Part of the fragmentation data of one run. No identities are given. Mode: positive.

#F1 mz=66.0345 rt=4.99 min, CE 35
strong (>30%): 66.0345
weak (<5%): 50.3407 51.2234 52.2838 54.7877 58.3372

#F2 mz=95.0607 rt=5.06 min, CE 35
strong (>30%): 54.0346 95.0608
medium (5-30%): 53.9982 67.0550 68.0502 72.0285

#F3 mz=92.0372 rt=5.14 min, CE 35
strong (>30%): 52.0189
medium (5-30%): 62.8887 65.0266 70.0104 92.0374

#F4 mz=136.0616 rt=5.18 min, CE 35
strong (>30%): 136.0617
weak (<5%): 119.0354

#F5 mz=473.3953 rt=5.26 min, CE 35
strong (>30%): 136.0617
medium (5-30%): 51.9481 63.9464 79.0302 463.6529

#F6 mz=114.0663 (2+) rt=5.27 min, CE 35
strong (>30%): 114.0664
medium (5-30%): 86.0717 96.0812
weak (<5%): 53.0858 55.4771 61.3659 68.0502 69.0705 70.0657 71.0862 72.0450 72.0813 79.0549 80.7000 82.8937 85.7617 86.0604 95.8866 97.0651 104.0821 106.6794 218.1785

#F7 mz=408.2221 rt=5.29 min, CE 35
strong (>30%): 75.9787 91.0823 129.1024 165.8152 173.0810 195.1227 217.1069 301.9771 313.2075 314.0926 387.8803

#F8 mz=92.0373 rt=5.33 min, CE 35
strong (>30%): 52.0190
medium (5-30%): 54.0035 65.0266 67.0711 72.9513 92.0373

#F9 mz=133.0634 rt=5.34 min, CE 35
strong (>30%): 85.1192 88.0221 99.8820 105.0703

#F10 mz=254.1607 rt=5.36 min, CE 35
strong (>30%): 192.0765 209.1031
medium (5-30%): 137.0790 175.0504
weak (<5%): 149.0710 254.1611

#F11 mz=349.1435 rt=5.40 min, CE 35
strong (>30%): 136.0618 217.0157 217.0284
medium (5-30%): 77.8706 123.1565 180.2251 214.0905 287.9481 291.0171 295.1667

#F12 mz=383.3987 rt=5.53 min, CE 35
strong (>30%): 193.1334 234.0774 313.1754
medium (5-30%): 101.9277 124.8938 144.9931 190.1807 341.3763 350.3075 365.2078

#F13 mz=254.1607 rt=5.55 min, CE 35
strong (>30%): 192.0766 209.1032 214.9097
medium (5-30%): 149.0707 227.1135
weak (<5%): 137.0792 159.0379 175.0500 212.7815 254.1607

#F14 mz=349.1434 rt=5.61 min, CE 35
strong (>30%): 60.9508 78.0890 136.0617 203.0376

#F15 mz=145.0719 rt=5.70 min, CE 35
strong (>30%): 145.0721
medium (5-30%): 101.0553 121.9663
weak (<5%): 62.9298 100.0793 100.0855 101.0614 101.0826 102.0586 130.0533 130.0596 131.0566

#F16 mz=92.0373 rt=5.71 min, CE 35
strong (>30%): 52.0190
medium (5-30%): 65.0267 65.0391 86.8685 92.0372

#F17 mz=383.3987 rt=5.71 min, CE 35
strong (>30%): 193.1332 313.1757
medium (5-30%): 71.0499 79.0896 188.7838 220.8189 220.8302 234.0761 365.2082 378.0512

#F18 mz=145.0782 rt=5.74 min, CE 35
strong (>30%): 145.0784
medium (5-30%): 100.0794 101.0553 101.0615 121.9663 130.0533
weak (<5%): 62.9298 100.0855 101.0828 102.0586 130.0596 131.0566

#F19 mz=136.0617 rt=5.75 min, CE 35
strong (>30%): 136.0618
weak (<5%): 119.0354

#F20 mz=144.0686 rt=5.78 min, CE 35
strong (>30%): 144.0687
weak (<5%): 84.0449 99.0760 99.0822 100.0519 100.0581 100.0794 100.0855 101.0553 101.0614 121.9661 129.0498 129.0560 130.0531

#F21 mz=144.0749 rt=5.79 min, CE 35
strong (>30%): 144.0750
medium (5-30%): 99.0760 99.0822 100.0519 101.0552
weak (<5%): 100.0581 100.0794 100.0856 101.0613 102.0586 121.9664 129.0498 129.0561 130.0531

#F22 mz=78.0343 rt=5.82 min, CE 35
strong (>30%): 53.7264 66.0111 72.4018 75.6515 78.0344

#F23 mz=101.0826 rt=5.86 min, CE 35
strong (>30%): 101.0826
weak (<5%): 58.9198 59.0611 81.0709 95.9717

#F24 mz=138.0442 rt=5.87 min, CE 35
strong (>30%): 94.0656 96.0448 124.0394
medium (5-30%): 78.0345

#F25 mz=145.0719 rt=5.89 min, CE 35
strong (>30%): 145.0720
medium (5-30%): 101.0553
weak (<5%): 100.0793 100.0854 101.0614 101.0827 102.0586 121.9663 130.0531 130.0594 131.0565

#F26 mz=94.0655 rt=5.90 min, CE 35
strong (>30%): 94.0656
medium (5-30%): 71.0297
weak (<5%): 80.0349 82.5377

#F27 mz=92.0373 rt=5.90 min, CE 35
strong (>30%): 52.0189
medium (5-30%): 65.0266 65.0392 66.0217

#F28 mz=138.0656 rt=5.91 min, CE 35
strong (>30%): 94.0656 96.0448 124.0394
medium (5-30%): 78.0343

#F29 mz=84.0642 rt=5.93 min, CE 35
strong (>30%): 56.0502 61.8940 63.9814 67.0869 76.9674 84.0642

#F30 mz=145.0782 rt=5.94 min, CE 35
strong (>30%): 145.0782
medium (5-30%): 100.0793 101.0553 101.0614
weak (<5%): 100.0855 101.0825 102.0586 121.9664 130.0531 130.0594

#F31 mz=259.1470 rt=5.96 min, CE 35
strong (>30%): 114.0916 217.1588
medium (5-30%): 73.0111 90.9890 140.9595 175.1121 189.1641 201.1273 231.1746 241.1549

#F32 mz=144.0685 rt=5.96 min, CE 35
strong (>30%): 144.0687
weak (<5%): 99.0760 99.0822 100.0519 100.0581 100.0792 101.0552 101.0613 129.0497 129.0560 130.0532

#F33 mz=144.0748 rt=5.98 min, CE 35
strong (>30%): 99.0760 100.0581 100.0794 101.0552 129.0499
medium (5-30%): 130.0532

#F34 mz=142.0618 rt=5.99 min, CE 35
strong (>30%): 142.0621
weak (<5%): 97.0692 98.0452 98.0727 99.0485 99.0546 100.0518 127.0432 127.0492 128.0466

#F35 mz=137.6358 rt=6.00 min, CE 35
strong (>30%): 94.0656 96.0448 124.0395
medium (5-30%): 78.0344

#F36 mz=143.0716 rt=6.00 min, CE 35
strong (>30%): 143.0717
medium (5-30%): 98.0726 99.0486 99.0760 100.0518 128.0466
weak (<5%): 98.0788 99.0548 100.0578 101.0553 128.0529 129.0500

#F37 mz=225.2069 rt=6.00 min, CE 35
strong (>30%): 96.0812 208.1806 225.2070
medium (5-30%): 70.0659 113.1076 139.1229 140.9594 160.9868 208.1693
weak (<5%): 58.0658 94.0655 98.0968 165.1385 179.1177 180.1741 185.8970 210.2304

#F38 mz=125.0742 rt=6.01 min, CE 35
strong (>30%): 102.0586
medium (5-30%): 97.0765 102.0224 120.0329 125.0710 125.0746
weak (<5%): 84.0482 84.0814 108.0812

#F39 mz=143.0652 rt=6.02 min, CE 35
strong (>30%): 143.0655
weak (<5%): 98.0727 98.0790 99.0486 99.0548 99.0761 100.0519 100.0579 101.0553 128.0466 128.0529 129.0500

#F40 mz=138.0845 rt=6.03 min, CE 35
strong (>30%): 94.0656 96.0448 124.0394
medium (5-30%): 78.0344

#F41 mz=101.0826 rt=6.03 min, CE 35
strong (>30%): 101.0827
weak (<5%): 59.0610

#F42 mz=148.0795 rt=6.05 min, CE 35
strong (>30%): 148.0796
medium (5-30%): 101.0826 102.0586
weak (<5%): 106.9047 123.9646 124.9679 130.0287 131.0564 133.0605

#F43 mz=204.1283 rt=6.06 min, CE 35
strong (>30%): 146.0754
medium (5-30%): 59.0611 138.0549
weak (<5%): 126.0551 144.0654

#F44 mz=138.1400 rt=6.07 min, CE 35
strong (>30%): 94.0656 96.0448 124.0394
medium (5-30%): 78.0345

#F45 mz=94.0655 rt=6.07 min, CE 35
strong (>30%): 94.0655
weak (<5%): 71.0298 79.0421 80.0349

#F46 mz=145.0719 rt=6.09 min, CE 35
strong (>30%): 145.0721
weak (<5%): 83.0448 100.0794 100.0855 101.0553 101.0615 101.0826 102.0585 121.9663 130.0533 130.0596 131.0567

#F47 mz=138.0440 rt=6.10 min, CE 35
strong (>30%): 94.0655 96.0448 124.0394
medium (5-30%): 78.0344

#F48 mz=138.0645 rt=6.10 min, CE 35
strong (>30%): 94.0656 96.0448 124.0394
medium (5-30%): 78.0344

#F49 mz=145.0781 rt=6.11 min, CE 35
strong (>30%): 145.0784
medium (5-30%): 100.0794 100.0855 101.0552 101.0614
weak (<5%): 101.0827 102.0585 121.9664 130.0533 130.0596 131.0565

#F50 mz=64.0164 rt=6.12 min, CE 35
strong (>30%): 54.3514 64.0187

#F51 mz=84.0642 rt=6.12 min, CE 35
strong (>30%): 55.0371 56.0501 84.0642
medium (5-30%): 61.9151 78.9712

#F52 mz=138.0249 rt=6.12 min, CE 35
strong (>30%): 94.0656 96.0448 124.0395
medium (5-30%): 78.0344

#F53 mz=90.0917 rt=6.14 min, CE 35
strong (>30%): 72.0814 90.0918
weak (<5%): 70.0658

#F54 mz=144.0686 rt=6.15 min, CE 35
strong (>30%): 144.0687
weak (<5%): 99.0760 100.0581 100.0794 101.0552 129.0506 130.0531

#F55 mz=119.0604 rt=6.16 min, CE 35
strong (>30%): 96.0448
medium (5-30%): 119.0606
weak (<5%): 78.0345

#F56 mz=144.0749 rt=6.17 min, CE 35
strong (>30%): 99.0760 100.0519 100.0794 101.0553 129.0499
medium (5-30%): 102.0587 130.0533

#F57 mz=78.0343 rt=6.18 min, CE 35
strong (>30%): 78.0344
medium (5-30%): 51.0237

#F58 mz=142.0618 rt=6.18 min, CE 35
strong (>30%): 142.0622
medium (5-30%): 99.0486
weak (<5%): 97.0694 97.0756 98.0452 98.0727 99.0547 100.0519 127.0432 128.0466

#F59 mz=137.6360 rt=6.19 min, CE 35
strong (>30%): 94.0655 96.0448 124.0394
medium (5-30%): 78.0344

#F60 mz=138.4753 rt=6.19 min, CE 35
strong (>30%): 94.0656 96.0448 124.0394
medium (5-30%): 78.0345

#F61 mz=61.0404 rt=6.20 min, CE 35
strong (>30%): 61.0404
weak (<5%): 61.0614

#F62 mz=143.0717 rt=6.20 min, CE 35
strong (>30%): 143.0717
medium (5-30%): 98.0726 99.0485 99.0760 100.0518 128.0466
weak (<5%): 98.0787 99.0546 99.0824 100.0578 101.0552 128.0529 129.0499

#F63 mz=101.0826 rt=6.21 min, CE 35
strong (>30%): 101.0827
weak (<5%): 59.0611

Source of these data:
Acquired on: Q Exactive
Material: marine particulate matter on filter
Treatment: 13C7,15N-labelled homarine
Setting: Puget Sound seawater, 8 m depth, summer
Dose: 90 nM
Latitude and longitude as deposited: 48.15 N, 123.01 W
Time: 96 hours
Method: HILIC positive mode DDA
Study: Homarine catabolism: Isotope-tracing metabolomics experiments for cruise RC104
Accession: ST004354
